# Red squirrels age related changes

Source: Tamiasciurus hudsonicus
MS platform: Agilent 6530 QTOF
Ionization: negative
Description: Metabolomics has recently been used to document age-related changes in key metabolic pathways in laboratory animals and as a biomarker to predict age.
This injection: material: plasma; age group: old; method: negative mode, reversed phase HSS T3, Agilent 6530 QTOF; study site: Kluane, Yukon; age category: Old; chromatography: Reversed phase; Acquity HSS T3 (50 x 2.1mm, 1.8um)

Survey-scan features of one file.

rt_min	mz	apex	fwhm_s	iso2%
0.50	162.838	1.3e4	3	-
0.51	158.978	2.0e4	3	17
0.51	160.841	1.4e4	3	-
0.53	362.940	1.2e4	2	-
0.54	452.923	1.3e5	3	3
0.54	520.911	1.2e5	3	-
0.54	588.898	1.2e5	3	4
0.54	656.886	7.8e4	3	-
0.54	724.873	6.9e4	3	-
0.54	792.860	5.5e4	3	-
0.54	860.848	3.7e4	3	-
0.54	928.834	2.7e4	3	-
0.54	996.823	1.8e4	3	-
0.54	808.835	1.8e4	3	-
0.55	248.960	1.9e5	3	2
0.55	316.948	1.8e5	3	2
0.55	384.936	1.3e5	3	3
0.55	180.972	6.0e4	3	-
0.55	604.872	2.7e4	3	-
0.55	536.884	2.3e4	3	13
0.55	672.859	2.2e4	3	-
0.55	468.897	1.8e4	3	-
0.55	400.909	1.2e4	3	-
0.56	112.986	3.1e5	3	1
0.57	306.919	4.9e4	2	-
0.57	374.907	3.2e4	2	-
0.57	510.882	2.7e4	2	-
0.57	578.869	2.3e4	2	-
0.57	646.857	1.6e4	2	-
0.57	308.917	1.5e4	2	-
0.58	102.957	6.7e4	3	-
0.58	238.932	4.4e4	3	-
0.58	296.891	4.2e4	2	-
0.58	228.903	2.8e4	3	-
0.58	298.888	2.4e4	2	-
0.58	104.954	2.2e4	3	-
0.58	230.900	1.9e4	3	-
0.58	170.944	1.6e4	3	-
0.58	240.929	1.5e4	3	-
0.58	356.847	1.3e4	2	-
0.58	354.849	1.3e4	3	-
0.58	286.862	2.8e4	3	-
0.58	288.859	2.7e4	3	-
0.58	220.871	1.5e4	3	-
0.58	346.817	1.1e4	3	-
0.59	278.830	3.2e4	3	-
0.59	276.833	2.4e4	2	-
0.59	280.827	1.5e4	2	-
0.60	154.062	1.3e4	2	-
0.68	539.136	3.7e4	4	36
0.68	494.998	2.2e4	4	-
0.73	197.807	3.8e4	4	-
0.73	175.025	2.3e4	3	-
0.73	199.804	1.9e4	4	-
0.73	119.034	1.3e4	8	-
0.75	191.020	8.8e4	4	-
0.78	147.029	2.2e4	4	-
0.81	133.014	9.3e4	9	-
0.82	115.002	1.2e4	4	-
0.83	146.980	3.7e4	2	30
0.84	144.029	1.3e4	9	-
0.93	145.014	1.0e5	4	-
0.93	101.024	1.8e4	4	-
0.93	243.061	1.6e4	4	-
0.94	137.035	2.7e4	7	-
0.95	279.040	2.5e4	5	-
0.97	269.087	2.8e4	7	-
0.97	188.055	1.8e4	4	-
0.98	201.038	9.0e4	7	-
0.98	187.042	4.6e4	7	-
0.98	333.093	1.2e4	6	-
0.98	88.990	1.1e6	4	-
0.99	89.025	1.1e6	7	1
0.99	179.056	8.5e4	5	-
0.99	151.026	6.5e4	5	-
0.99	189.041	4.3e4	3	-
1.00	114.966	7.9e4	4	1
1.00	204.994	2.4e4	3	-
1.02	225.019	2.3e4	4	-
1.03	146.988	2.6e4	4	-
1.03	136.995	2.0e4	5	-
1.03	278.997	2.1e4	4	-
1.03	146.942	1.5e4	6	-
1.04	168.977	1.8e4	4	-
1.08	169.018	2.0e4	6	-
1.09	171.010	1.5e4	5	-
1.10	135.031	1.0e5	5	-
1.10	279.040	2.3e4	8	-
1.18	236.968	1.2e4	6	7
1.19	137.035	2.5e4	11	-
1.22	128.035	2.2e5	5	-
1.22	257.076	1.2e4	3	-
1.23	372.104	1.8e4	5	6
1.23	280.065	1.2e4	4	-
1.26	115.003	2.7e4	4	-
1.29	151.026	1.1e5	7	1
1.33	188.055	1.1e4	5	-
1.33	180.066	8.1e4	6	1
1.33	73.030	1.6e4	6	-
1.34	117.019	2.3e5	6	-
1.34	424.135	1.8e4	3	5
1.34	257.028	1.5e4	5	-
1.35	279.039	1.1e5	7	31
1.36	361.090	1.6e4	6	-
1.37	209.012	1.7e4	5	8
1.39	289.067	2.5e4	5	-
1.40	189.040	2.3e4	6	-
1.41	347.110	1.3e4	3	-
1.44	147.029	1.5e4	6	-
1.47	130.051	1.1e4	10	-
1.49	161.045	4.2e4	15	-
1.53	215.040	1.5e4	5	-
1.54	103.040	6.2e4	10	1
1.54	229.070	2.1e4	11	-
1.55	171.027	1.6e4	13	-
1.58	162.838	1.2e4	25	-
1.59	207.087	3.7e4	5	-
1.59	243.064	3.6e4	10	35
1.59	253.093	2.3e4	8	-
1.59	160.841	1.3e4	26	-
1.62	130.087	9.1e4	10	1
1.62	198.075	1.2e4	6	-
1.62	147.065	1.1e4	15	-
1.63	215.036	1.5e4	5	-
1.64	263.044	1.4e4	16	-
1.72	129.060	6.8e4	10	-
1.81	207.086	1.5e4	5	-
1.87	267.074	3.8e5	6	2
1.87	535.155	8.2e4	4	5
1.87	303.050	6.2e4	7	31
1.87	557.136	2.0e4	4	7
1.87	365.041	1.2e4	9	10
1.88	335.061	2.0e4	8	-
1.92	160.044	3.1e4	8	-
1.95	142.051	1.3e4	5	-
2.11	131.035	1.6e4	6	-
2.24	207.076	1.6e4	9	-
2.34	115.040	8.7e4	13	-
2.54	232.059	2.3e4	9	-
2.57	188.986	4.5e5	7	5
2.57	164.071	2.7e5	8	1
2.57	351.132	1.4e4	7	-
2.59	117.055	1.5e4	8	-
2.63	144.066	1.4e4	10	-
2.69	131.035	1.1e4	11	-
2.89	136.991	2.3e4	5	6
3.00	161.081	1.1e4	8	-
3.07	117.056	4.2e4	9	-
3.12	172.991	3.1e4	6	-
3.34	217.017	1.6e4	14	-
3.38	218.103	7.7e4	9	2
3.60	117.056	7.0e4	7	-
3.64	335.090	3.2e4	5	33
3.66	371.123	1.1e4	7	-
3.67	145.051	3.3e5	8	1
3.68	203.083	2.7e5	7	40
3.68	407.173	5.9e4	5	82
3.68	411.162	1.2e4	5	5
3.69	239.059	2.0e4	6	77
3.69	429.154	2.0e4	6	88
3.71	271.070	1.3e4	9	41
3.92	181.050	6.8e4	6	1
3.95	311.077	2.2e4	6	-
3.95	254.081	2.5e4	5	34
3.95	218.104	2.0e4	4	-
4.10	285.062	2.1e5	7	3
4.10	331.103	2.4e4	6	-
4.10	571.132	1.7e4	4	7
4.10	307.044	1.5e4	11	-
4.10	321.074	1.3e4	7	39
4.18	190.054	1.9e4	7	-
4.32	258.992	3.5e4	18	-
4.32	215.002	1.9e4	9	7
4.32	343.104	1.1e4	7	5
4.35	269.067	1.2e4	10	-
4.46	129.056	3.2e5	9	-
4.50	197.043	1.4e4	11	-
4.71	242.997	3.8e4	14	-
4.76	138.056	1.8e4	6	-
4.85	197.043	1.5e4	12	-
4.87	313.093	2.4e4	6	3
4.88	129.056	5.3e5	9	1
4.91	330.096	1.3e4	7	5
4.92	178.051	3.2e5	6	1
4.92	357.109	1.3e4	5	-
5.07	121.029	1.7e4	5	-
5.16	137.024	2.1e4	6	-
5.17	293.114	1.4e4	7	-
5.46	137.037	2.8e4	5	-
5.46	205.025	1.7e4	6	-
5.65	131.071	5.2e4	5	-
5.66	467.133	1.8e4	5	35
5.67	431.156	1.5e4	5	5
5.75	212.979	5.9e4	8	1
5.75	168.989	3.8e4	8	-
5.76	192.067	2.1e5	5	1
5.76	260.054	1.5e4	6	-
5.84	250.071	1.8e4	7	-
5.86	159.066	4.3e4	5	-
6.31	131.071	1.5e4	6	-
